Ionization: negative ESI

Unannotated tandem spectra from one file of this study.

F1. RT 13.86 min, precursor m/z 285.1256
77.039: 4 | 77.891: 3
78.959: 100 | 103.921: 6
125.953: 4 | 158.962: 10
159.112: 4 | 178.129: 4
213.969: 5 | 213.981: 5
227.960: 64 | 241.999: 88
242.214: 4 | 259.949: 6
285.126: 16

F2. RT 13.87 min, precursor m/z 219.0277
86.068: 36 | 91.076: 50
158.951: 100 | 201.806: 41

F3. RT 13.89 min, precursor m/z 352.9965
79.893: 4 | 85.939: 5
99.932: 3 | 127.032: 3
189.880: 4 | 213.790: 4
217.768: 4 | 252.915: 5
263.001: 100 | 265.017: 6
265.029: 25 | 270.926: 21
309.005: 5 | 309.021: 29
309.038: 4 | 334.986: 21
352.994: 59

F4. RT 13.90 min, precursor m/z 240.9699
77.982: 56 | 103.114: 70
181.008: 100 | 194.873: 79

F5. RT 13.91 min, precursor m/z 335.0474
82.749: 2 | 83.591: 2
87.177: 2 | 94.641: 2
196.030: 2 | 196.256: 3
261.051: 2 | 261.584: 2
315.041: 100

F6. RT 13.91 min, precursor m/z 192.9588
131.014: 42 | 133.010: 91
148.891: 73 | 150.948: 42
163.793: 10 | 175.023: 15
176.003: 10 | 192.959: 100

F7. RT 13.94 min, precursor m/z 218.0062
158.951: 17 | 174.993: 18
175.995: 43 | 199.966: 15
218.006: 100

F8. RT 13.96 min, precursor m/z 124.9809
92.399: 6 | 102.608: 6
109.079: 6 | 124.981: 100

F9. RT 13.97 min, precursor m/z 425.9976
88.936: 6 | 125.110: 7
156.994: 7 | 299.812: 7
300.005: 44 | 313.901: 9
343.995: 100 | 384.843: 9

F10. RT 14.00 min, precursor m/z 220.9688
76.726: 51 | 111.337: 57
115.696: 59 | 117.560: 60
130.944: 100 | 147.946: 81
151.479: 54 | 165.957: 75

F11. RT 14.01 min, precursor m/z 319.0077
81.094: 4 | 84.995: 4
87.072: 5 | 148.173: 4
181.845: 5 | 201.018: 5
211.074: 4 | 231.009: 4
245.008: 10 | 278.718: 5
285.050: 5 | 288.997: 100
302.671: 4 | 319.008: 10

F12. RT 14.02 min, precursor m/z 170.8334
75.883: 16 | 89.025: 34
150.038: 16 | 170.834: 100
